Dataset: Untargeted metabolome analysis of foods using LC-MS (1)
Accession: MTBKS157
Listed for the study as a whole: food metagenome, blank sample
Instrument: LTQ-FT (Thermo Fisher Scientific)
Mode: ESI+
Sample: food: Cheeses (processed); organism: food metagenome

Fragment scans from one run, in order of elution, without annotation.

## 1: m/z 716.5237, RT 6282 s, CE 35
m/e | rel_int
:-: | :-:
575.485 | 100
699.340 | 5

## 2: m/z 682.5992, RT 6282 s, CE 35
m/e | rel_int
:-: | :-:
383.437 | 100
549.534 | 75
437.370 | 45
521.482 | 38
439.476 | 20
409.398 | 19
665.554 | 19
411.435 | 18
465.510 | 16
493.516 | 11
495.430 | 9
496.461 | 5
664.358 | 5
453.477 | 4
467.541 | 4
481.676 | 4
513.197 | 3
527.390 | 2

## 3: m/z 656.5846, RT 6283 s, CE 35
m/e | rel_int
:-: | :-:
383.420 | 100
523.457 | 85
411.423 | 57
495.479 | 24
639.272 | 12
355.297 | 11
467.425 | 6
331.012 | 5
537.904 | 4
389.005 | 4
489.050 | 3
273.303 | 3
640.948 | 2
299.246 | 2

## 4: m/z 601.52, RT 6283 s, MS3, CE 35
m/e | rel_int
:-: | :-:
265.228 | 100
263.314 | 88
319.247 | 75
245.526 | 29
191.366 | 28
347.420 | 23
337.144 | 16
527.827 | 13
509.315 | 12
173.116 | 11
213.164 | 9
443.532 | 9
301.416 | 8
175.050 | 7
187.230 | 7
363.481 | 6
545.283 | 6
418.138 | 5

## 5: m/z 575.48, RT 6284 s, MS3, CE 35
m/e | rel_int
:-: | :-:
263.141 | 100
319.259 | 77
239.178 | 69
245.377 | 67
501.629 | 55
203.274 | 31
301.728 | 23
189.204 | 21
249.334 | 20
295.189 | 19
313.341 | 19
483.010 | 18
339.402 | 18
217.113 | 16
175.188 | 15
337.580 | 14
483.780 | 13
326.040 | 13

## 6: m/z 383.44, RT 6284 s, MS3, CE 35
m/e | rel_int
:-: | :-:
211.084 | 100
183.183 | 43
269.853 | 36
210.460 | 28
127.044 | 16
249.072 | 15
109.104 | 12
285.616 | 11
123.079 | 8
155.190 | 7
193.309 | 5

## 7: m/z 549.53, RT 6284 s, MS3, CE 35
m/e | rel_int
:-: | :-:
265.160 | 100
247.228 | 62
237.348 | 33
321.118 | 32
210.826 | 20
267.292 | 17
299.110 | 15
291.145 | 11
221.143 | 9
219.363 | 8
475.693 | 7

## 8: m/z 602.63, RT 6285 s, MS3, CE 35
m/e | rel_int
:-: | :-:
323.352 | 100
319.507 | 61
584.448 | 37
220.953 | 26
483.183 | 17

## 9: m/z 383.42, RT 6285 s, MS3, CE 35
m/e | rel_int
:-: | :-:
211.135 | 100
127.124 | 13
154.553 | 13
111.024 | 12
126.523 | 12
140.684 | 8
239.214 | 7

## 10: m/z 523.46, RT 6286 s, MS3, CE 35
m/e | rel_int
:-: | :-:
239.255 | 100
210.832 | 94
267.059 | 18
220.914 | 11

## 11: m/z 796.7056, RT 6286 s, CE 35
m/e | rel_int
:-: | :-:
467.449 | 100
575.643 | 35
491.524 | 28
519.545 | 26
465.372 | 22
747.627 | 20
493.514 | 17
729.518 | 17
523.542 | 13
778.611 | 12
547.496 | 11
537.580 | 10
603.567 | 9
521.411 | 8
764.580 | 8
508.157 | 7
592.817 | 7
509.588 | 7

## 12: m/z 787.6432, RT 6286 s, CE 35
m/e | rel_int
:-: | :-:
531.503 | 100
615.623 | 95
587.415 | 64
559.541 | 57
321.349 | 44
530.586 | 31
319.277 | 22
505.528 | 16
614.636 | 14
295.295 | 13
558.906 | 12
599.554 | 11
265.025 | 11
617.707 | 10
561.503 | 10
489.503 | 10
769.102 | 9
440.157 | 9

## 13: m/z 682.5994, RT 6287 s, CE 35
m/e | rel_int
:-: | :-:
383.438 | 100
549.492 | 77
437.373 | 48
521.503 | 28
665.582 | 18
409.380 | 17
411.438 | 15
493.523 | 13
495.512 | 13
465.423 | 13
439.453 | 11
537.613 | 7
496.529 | 4
611.674 | 2
509.559 | 2
512.990 | 2
442.985 | 2
663.648 | 2

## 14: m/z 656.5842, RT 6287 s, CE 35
m/e | rel_int
:-: | :-:
523.548 | 100
383.381 | 82
411.399 | 50
495.540 | 18
639.327 | 15
355.406 | 9
467.719 | 6
638.663 | 6
537.474 | 4
637.602 | 4
551.517 | 3
385.367 | 2

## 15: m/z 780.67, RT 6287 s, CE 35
m/e | rel_int
:-: | :-:
763.070 | 100
507.440 | 94
763.727 | 86
467.428 | 31
563.697 | 25
481.433 | 22
745.755 | 22
715.633 | 22
577.859 | 19
591.723 | 15
730.814 | 13
323.060 | 12
535.519 | 10
706.452 | 10
493.411 | 9
549.004 | 8
619.600 | 8
495.447 | 8

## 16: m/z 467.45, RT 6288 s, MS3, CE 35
m/e | rel_int
:-: | :-:
155.120 | 100
239.126 | 94
183.318 | 39
164.993 | 35
220.967 | 33
211.347 | 24

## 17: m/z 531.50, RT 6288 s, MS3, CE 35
m/e | rel_int
:-: | :-:
321.678 | 100
303.272 | 87
201.032 | 26
361.439 | 24

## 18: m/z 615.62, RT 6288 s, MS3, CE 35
m/e | rel_int
:-: | :-:
335.421 | 100
295.389 | 65
283.003 | 44
321.341 | 40
481.099 | 31

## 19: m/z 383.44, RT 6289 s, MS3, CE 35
m/e | rel_int
:-: | :-:
211.054 | 100
182.953 | 25
367.413 | 14
295.330 | 9
123.025 | 8
108.979 | 6
131.122 | 6
140.842 | 5
110.523 | 4
239.226 | 4
173.115 | 3
213.169 | 2
365.271 | 2

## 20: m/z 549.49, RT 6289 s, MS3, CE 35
m/e | rel_int
:-: | :-:
265.280 | 100
285.164 | 34
247.454 | 31
321.248 | 30
323.579 | 26
210.885 | 26
475.604 | 9
337.381 | 7

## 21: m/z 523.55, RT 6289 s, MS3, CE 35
m/e | rel_int
:-: | :-:
210.916 | 100
183.159 | 43
239.038 | 24
399.262 | 9

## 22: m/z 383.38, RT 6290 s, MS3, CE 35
m/e | rel_int
:-: | :-:
210.987 | 100
137.105 | 28
143.020 | 9
123.080 | 9
183.121 | 5
108.879 | 4

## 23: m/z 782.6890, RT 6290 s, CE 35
m/e | rel_int
:-: | :-:
467.519 | 100
495.606 | 48
509.493 | 41
593.748 | 40
765.444 | 39
565.355 | 37
764.721 | 36
602.546 | 33
733.445 | 32
579.445 | 31
508.419 | 26
713.323 | 25
465.249 | 21
471.505 | 20
491.385 | 18
599.330 | 17
736.898 | 17
527.307 | 16

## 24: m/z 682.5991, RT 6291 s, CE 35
m/e | rel_int
:-: | :-:
383.397 | 100
549.470 | 69
437.422 | 45
521.438 | 31
409.470 | 18
465.551 | 16
411.320 | 15
665.714 | 14
439.441 | 11
493.491 | 10
495.423 | 8
665.090 | 7
537.928 | 6
537.207 | 5
401.207 | 3
538.586 | 3
425.375 | 3
577.494 | 3

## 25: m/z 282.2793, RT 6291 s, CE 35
m/e | rel_int
:-: | :-:
265.257 | 100
247.266 | 66
149.124 | 6
163.133 | 5
177.126 | 4
135.053 | 4
226.195 | 4
212.041 | 3
198.173 | 3
184.176 | 3
111.010 | 3
191.074 | 3
155.921 | 2
170.160 | 2
209.255 | 2
94.958 | 2
141.981 | 2
167.055 | 2

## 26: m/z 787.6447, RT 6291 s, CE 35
m/e | rel_int
:-: | :-:
531.584 | 100
615.716 | 85
587.510 | 74
530.602 | 46
321.303 | 43
559.627 | 39
505.556 | 36
614.985 | 34
558.695 | 25
320.316 | 22
515.583 | 16
467.375 | 16
503.532 | 15
643.638 | 13
769.575 | 12
489.488 | 11
599.630 | 9
504.332 | 8

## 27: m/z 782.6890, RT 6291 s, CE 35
m/e | rel_int
:-: | :-:
765.710 | 100
527.431 | 78
725.640 | 72
579.586 | 66
637.691 | 52
528.287 | 51
552.250 | 50
501.566 | 43
603.559 | 37
454.493 | 34
502.980 | 33
681.275 | 32
570.617 | 32
492.302 | 30
625.659 | 28
373.312 | 26
555.561 | 21
559.697 | 19

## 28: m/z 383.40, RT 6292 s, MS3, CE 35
m/e | rel_int
:-: | :-:
211.088 | 100
367.391 | 50
183.237 | 48
137.171 | 32
155.023 | 24
143.055 | 22
109.078 | 22
112.949 | 17
130.896 | 16
127.128 | 14

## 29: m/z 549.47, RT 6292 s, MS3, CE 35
m/e | rel_int
:-: | :-:
285.344 | 100
211.056 | 85
321.358 | 72
265.366 | 66
247.371 | 55
182.953 | 21
313.445 | 14
237.405 | 13
177.148 | 9
266.934 | 8

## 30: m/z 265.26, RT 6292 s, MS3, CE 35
m/e | rel_int
:-: | :-:
247.246 | 100
162.999 | 6
137.209 | 5
177.169 | 5
149.126 | 4
135.096 | 4
97.043 | 3
111.130 | 3
151.134 | 3
191.154 | 3
94.964 | 3
109.143 | 3
209.351 | 2

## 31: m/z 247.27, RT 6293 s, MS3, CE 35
m/e | rel_int
:-: | :-:
149.151 | 100
163.093 | 75
191.186 | 74
177.167 | 64
135.060 | 42
205.167 | 19
121.012 | 19
165.171 | 13
94.942 | 11
151.083 | 11
107.016 | 11
219.176 | 10
136.991 | 9
122.992 | 9
108.911 | 7
92.896 | 7
80.945 | 5
79.126 | 4

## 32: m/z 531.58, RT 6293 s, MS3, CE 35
m/e | rel_int
:-: | :-:
361.269 | 100
321.367 | 96
419.347 | 44
281.335 | 37
468.023 | 32
271.973 | 13
174.982 | 9

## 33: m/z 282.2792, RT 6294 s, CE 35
m/e | rel_int
:-: | :-:
265.192 | 100
247.207 | 72
149.127 | 7
177.119 | 5
212.226 | 4
198.222 | 4
226.139 | 3
191.157 | 3
163.151 | 3
137.064 | 3
165.158 | 3
156.138 | 3
184.210 | 3
135.096 | 2
110.907 | 2
152.903 | 2
142.043 | 2
113.999 | 2

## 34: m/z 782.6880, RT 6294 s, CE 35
m/e | rel_int
:-: | :-:
585.479 | 100
499.763 | 41
641.931 | 39
764.139 | 27
695.532 | 25
553.300 | 22
522.586 | 22
557.091 | 21
676.914 | 19
610.721 | 17
680.999 | 14
651.380 | 13
619.797 | 12
666.425 | 11
602.769 | 11
565.644 | 10
527.400 | 9
577.677 | 9

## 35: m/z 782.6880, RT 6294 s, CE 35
m/e | rel_int
:-: | :-:
501.597 | 100
493.572 | 98
611.519 | 79
243.268 | 51
548.957 | 41
555.455 | 40
592.654 | 38
509.737 | 33
766.564 | 32
725.911 | 30
737.732 | 29
273.223 | 28
586.415 | 26
577.628 | 24
467.353 | 23
663.415 | 22
351.374 | 21
454.511 | 21

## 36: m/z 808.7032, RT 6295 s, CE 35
m/e | rel_int
:-: | :-:
628.636 | 100
496.485 | 94
776.619 | 85
646.520 | 70
551.883 | 66
491.403 | 61
791.633 | 51
744.340 | 37
566.278 | 33
591.861 | 28
630.647 | 24
264.204 | 23
772.820 | 23
522.242 | 23
777.545 | 20
705.592 | 19
618.614 | 18
463.229 | 17

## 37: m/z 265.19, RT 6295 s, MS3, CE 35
m/e | rel_int
:-: | :-:
247.215 | 100
163.122 | 7
149.082 | 6
177.144 | 5
191.149 | 5
94.887 | 4
96.862 | 4
165.078 | 4
122.972 | 3
121.168 | 3
135.096 | 3
151.130 | 2
205.214 | 2

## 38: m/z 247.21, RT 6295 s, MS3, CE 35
m/e | rel_int
:-: | :-:
149.082 | 100
177.225 | 96
191.181 | 81
135.106 | 80
163.191 | 77
95.048 | 31
205.193 | 31
121.077 | 29
106.957 | 15
219.212 | 15
137.107 | 14
108.950 | 14
164.956 | 14
92.957 | 13
122.932 | 11
80.865 | 9
151.123 | 7
82.972 | 4

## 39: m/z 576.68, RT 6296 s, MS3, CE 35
m/e | rel_int
:-: | :-:
560.670 | 100
324.373 | 47
322.320 | 10
561.634 | 9
312.365 | 9
560.056 | 7
475.530 | 7
489.401 | 6
264.441 | 6
558.735 | 5
474.346 | 5
449.665 | 5
306.440 | 4
354.386 | 4
544.659 | 3
473.264 | 3
342.145 | 3
549.472 | 3

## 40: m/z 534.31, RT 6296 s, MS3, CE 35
m/e | rel_int
:-: | :-:
462.369 | 100
463.435 | 74
461.463 | 46
478.444 | 36
477.381 | 30
506.420 | 15
434.467 | 15
479.482 | 15
490.355 | 13
435.321 | 12
505.426 | 10
489.517 | 8
433.553 | 8
460.329 | 6
488.492 | 6
491.507 | 5
475.407 | 5
519.351 | 4

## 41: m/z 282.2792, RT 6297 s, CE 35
m/e | rel_int
:-: | :-:
265.181 | 100
247.257 | 76
212.265 | 5
149.144 | 5
226.215 | 5
191.162 | 4
163.093 | 4
177.206 | 4
134.973 | 3
170.119 | 3
123.090 | 3
184.186 | 3
151.045 | 3
156.149 | 3
181.099 | 2
165.151 | 2
95.004 | 2
139.089 | 2

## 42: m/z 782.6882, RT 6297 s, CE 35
m/e | rel_int
:-: | :-:
495.530 | 100
765.610 | 83
696.811 | 80
535.694 | 77
580.543 | 61
453.515 | 60
560.496 | 54
722.653 | 52
583.278 | 46
695.460 | 45
421.981 | 44
543.306 | 42
450.769 | 41
539.332 | 35
653.599 | 32
678.235 | 32
752.464 | 31
675.818 | 31

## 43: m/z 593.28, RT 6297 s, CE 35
m/e | rel_int
:-: | :-:
533.356 | 100
534.392 | 30
565.371 | 4
575.399 | 3
564.379 | 3
473.413 | 2
547.415 | 2

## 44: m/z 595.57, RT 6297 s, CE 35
m/e | rel_int
:-: | :-:
576.690 | 100
577.711 | 47
535.445 | 40
536.520 | 11
330.327 | 11
578.727 | 6
313.301 | 3
534.452 | 2
567.577 | 2

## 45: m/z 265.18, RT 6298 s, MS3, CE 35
m/e | rel_int
:-: | :-:
247.206 | 100
149.029 | 8
167.017 | 5
163.160 | 5
111.021 | 5
135.179 | 4
177.175 | 4
165.041 | 4
108.948 | 4
191.222 | 3
151.043 | 3
123.046 | 3
96.959 | 3
137.045 | 3
95.077 | 3

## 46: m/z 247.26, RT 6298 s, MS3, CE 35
m/e | rel_int
:-: | :-:
149.032 | 100
177.168 | 87
135.056 | 82
191.243 | 80
163.115 | 78
120.980 | 57
205.201 | 30
165.135 | 26
151.094 | 24
80.960 | 19
136.980 | 18
95.072 | 12
108.910 | 9
107.021 | 8
122.995 | 8
93.131 | 7
219.227 | 6
125.160 | 3

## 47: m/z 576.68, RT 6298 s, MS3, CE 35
m/e | rel_int
:-: | :-:
560.674 | 100
324.286 | 49
474.753 | 18
561.628 | 17
322.162 | 14
558.485 | 11
366.444 | 8
516.270 | 8
544.441 | 7
264.247 | 6
312.385 | 6
295.337 | 5
325.433 | 3
548.363 | 3
296.367 | 3
313.402 | 2
504.412 | 2

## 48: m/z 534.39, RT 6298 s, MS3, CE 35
m/e | rel_int
:-: | :-:
462.379 | 100
463.373 | 40
461.467 | 35
478.375 | 25
477.406 | 21
434.234 | 16
506.417 | 9
505.306 | 8
490.438 | 7
479.467 | 7
475.436 | 6
435.505 | 5
507.459 | 5
489.480 | 5
476.653 | 5
460.411 | 4
491.395 | 4
488.513 | 3

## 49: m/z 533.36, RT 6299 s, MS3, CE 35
m/e | rel_int
:-: | :-:
461.368 | 100
460.473 | 32
476.362 | 28
477.368 | 23
462.458 | 20
433.383 | 18
504.401 | 11
505.312 | 11
489.404 | 8
488.427 | 6
434.470 | 4
474.469 | 4
487.362 | 3
446.471 | 3
518.481 | 3
478.390 | 3
473.319 | 3
506.473 | 2

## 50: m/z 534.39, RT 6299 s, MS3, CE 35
m/e | rel_int
:-: | :-:
462.461 | 100
461.285 | 29
477.423 | 28
434.376 | 17
505.338 | 12
478.495 | 12
506.436 | 9
489.473 | 8
490.437 | 5
475.413 | 5
519.359 | 3
447.337 | 3
516.603 | 3

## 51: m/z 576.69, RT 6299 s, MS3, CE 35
m/e | rel_int
:-: | :-:
560.613 | 100
324.489 | 59
561.728 | 50
322.467 | 19
325.280 | 19
323.622 | 11
475.448 | 7
264.062 | 7
342.251 | 6
312.378 | 5
544.965 | 5
313.530 | 5
295.185 | 5
354.542 | 4
296.498 | 4
306.289 | 4
432.409 | 4
408.362 | 3

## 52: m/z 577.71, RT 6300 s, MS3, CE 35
m/e | rel_int
:-: | :-:
561.818 | 100
560.768 | 59
324.375 | 37
325.408 | 25
312.497 | 13
476.469 | 12
322.150 | 10
296.258 | 10
323.519 | 8
343.641 | 7
354.534 | 7
228.232 | 6
558.584 | 6
475.353 | 6
549.477 | 6
560.139 | 6
265.374 | 5
517.450 | 4

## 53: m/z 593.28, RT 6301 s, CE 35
m/e | rel_int
:-: | :-:
533.379 | 100
534.368 | 24
565.464 | 4
575.389 | 2
547.419 | 2

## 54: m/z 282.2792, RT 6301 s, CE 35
m/e | rel_int
:-: | :-:
266.193 | 100
248.234 | 76
265.177 | 48
247.239 | 29
149.138 | 5
164.120 | 5
150.049 | 4
191.234 | 4
177.214 | 4
192.237 | 4
121.083 | 4
227.060 | 3
114.021 | 3
163.131 | 3
184.104 | 3
178.218 | 3
135.110 | 3
142.047 | 3

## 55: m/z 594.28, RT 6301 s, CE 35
m/e | rel_int
:-: | :-:
533.356 | 100
576.647 | 41
534.365 | 37
535.486 | 10
565.459 | 4
575.501 | 4
561.304 | 3

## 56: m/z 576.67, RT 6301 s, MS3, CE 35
m/e | rel_int
:-: | :-:
560.712 | 100
324.273 | 45
322.301 | 19
561.790 | 15
474.379 | 10
558.582 | 9
312.318 | 8
548.320 | 7
516.265 | 6
549.572 | 6
325.461 | 6
533.413 | 5
304.373 | 5
544.585 | 5
354.513 | 4
295.366 | 4
520.621 | 4
264.492 | 4

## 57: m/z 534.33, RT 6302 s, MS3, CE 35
m/e | rel_int
:-: | :-:
462.391 | 100
461.339 | 33
463.475 | 29
477.312 | 24
478.417 | 22
434.366 | 14
506.479 | 7
490.490 | 6
505.347 | 5
479.328 | 5
489.445 | 4
488.409 | 3
475.621 | 3
519.342 | 3
433.479 | 3
507.404 | 3
435.330 | 3
516.433 | 2

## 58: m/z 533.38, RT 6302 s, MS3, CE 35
m/e | rel_int
:-: | :-:
461.389 | 100
460.505 | 28
462.481 | 24
477.422 | 24
476.379 | 22
433.341 | 18
504.368 | 10
505.408 | 10
489.512 | 8
488.599 | 5
478.414 | 4
474.329 | 4
459.665 | 4
434.480 | 3
487.385 | 3
446.404 | 2
473.383 | 2

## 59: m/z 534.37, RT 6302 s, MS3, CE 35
m/e | rel_int
:-: | :-:
462.399 | 100
461.342 | 28
477.348 | 27
434.430 | 16
478.367 | 14
506.388 | 13
505.382 | 12
490.468 | 8
489.472 | 6
475.327 | 6
474.416 | 5
433.293 | 3
488.516 | 3
460.020 | 3
476.408 | 3
504.290 | 2

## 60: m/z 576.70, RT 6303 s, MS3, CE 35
m/e | rel_int
:-: | :-:
560.651 | 100
324.425 | 47
561.747 | 37
342.058 | 12
475.396 | 10
312.530 | 9
325.512 | 9
306.398 | 8
322.335 | 6
545.617 | 5
323.267 | 5
289.146 | 4
222.234 | 4
265.285 | 4
478.547 | 4
517.476 | 3
219.895 | 3
354.474 | 3

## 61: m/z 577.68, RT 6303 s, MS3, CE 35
m/e | rel_int
:-: | :-:
560.681 | 100
561.676 | 52
324.475 | 33
325.453 | 15
354.527 | 6
558.664 | 5
225.356 | 5
366.475 | 4
518.643 | 4
323.366 | 4
312.439 | 4
479.614 | 4
562.814 | 3
322.258 | 3
169.309 | 3
307.838 | 3
306.869 | 3
295.974 | 3

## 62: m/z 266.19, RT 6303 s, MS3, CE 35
m/e | rel_int
:-: | :-:
248.293 | 100
192.198 | 4
178.074 | 4
150.076 | 4
110.746 | 3
137.060 | 3
166.108 | 3
177.146 | 2
122.107 | 2
94.975 | 2
149.160 | 2
123.312 | 2
112.001 | 2

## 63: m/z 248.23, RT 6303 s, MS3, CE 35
m/e | rel_int
:-: | :-:
164.131 | 100
192.195 | 93
150.081 | 88
178.254 | 80
134.975 | 49
136.014 | 49
177.220 | 39
166.035 | 39
149.280 | 36
151.999 | 32
163.125 | 29
206.236 | 26
191.170 | 22
122.007 | 22
109.098 | 18
107.086 | 18
94.946 | 14
205.305 | 14

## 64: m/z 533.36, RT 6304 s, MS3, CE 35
m/e | rel_int
:-: | :-:
461.359 | 100
462.445 | 27
476.417 | 23
477.396 | 20
460.272 | 17
433.431 | 15
504.439 | 10
505.436 | 8
478.478 | 7
489.378 | 6
446.372 | 4
473.424 | 4
434.306 | 3
488.238 | 3
490.428 | 3
487.393 | 3
474.480 | 3
506.445 | 2

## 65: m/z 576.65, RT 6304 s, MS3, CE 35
m/e | rel_int
:-: | :-:
560.727 | 100
324.412 | 64
548.668 | 13
312.361 | 12
322.271 | 12
486.893 | 10
558.301 | 9
474.585 | 8
516.409 | 8
304.356 | 7
492.556 | 6
559.607 | 6
545.536 | 6
489.393 | 5
366.557 | 5
306.854 | 4
534.539 | 4
307.514 | 4

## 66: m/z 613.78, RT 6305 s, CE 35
m/e | rel_int
:-: | :-:
479.482 | 100
466.055 | 98
357.223 | 85

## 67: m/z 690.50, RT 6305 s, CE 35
m/e | rel_int
:-: | :-:
597.995 | 100
601.495 | 41
387.946 | 39
545.280 | 29
507.810 | 27
527.296 | 21
338.759 | 21
448.115 | 17
407.324 | 15
469.452 | 12
433.143 | 11

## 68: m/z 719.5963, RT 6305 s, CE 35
m/e | rel_int
:-: | :-:
575.493 | 100
383.365 | 16
593.533 | 10
592.221 | 6
613.791 | 5
401.258 | 5
407.651 | 5
463.564 | 5
631.635 | 4
615.111 | 4
547.745 | 2
578.598 | 2

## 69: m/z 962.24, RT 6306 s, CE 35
m/e | rel_int
:-: | :-:
880.015 | 100

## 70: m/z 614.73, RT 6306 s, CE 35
m/e | rel_int
:-: | :-:
442.824 | 100
541.152 | 88
596.426 | 74
484.337 | 73
543.661 | 54
466.991 | 53
278.327 | 43
565.467 | 33
572.969 | 30
274.734 | 23
587.740 | 19
506.671 | 18
527.818 | 15

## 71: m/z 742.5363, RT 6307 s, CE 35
m/e | rel_int
:-: | :-:
601.587 | 100

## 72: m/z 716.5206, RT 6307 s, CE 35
m/e | rel_int
:-: | :-:
575.491 | 100

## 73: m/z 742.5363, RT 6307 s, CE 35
m/e | rel_int
:-: | :-:
602.652 | 100
601.718 | 17
497.574 | 5
696.776 | 2
479.276 | 2

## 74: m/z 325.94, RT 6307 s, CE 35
m/e | rel_int
:-: | :-:
269.209 | 100
268.136 | 22
284.958 | 9
284.329 | 8
303.355 | 7
226.999 | 7
281.787 | 5
309.380 | 4
305.382 | 4
307.943 | 4
307.177 | 3
296.242 | 3
290.924 | 3
211.189 | 3
298.017 | 3
317.280 | 3
253.144 | 2
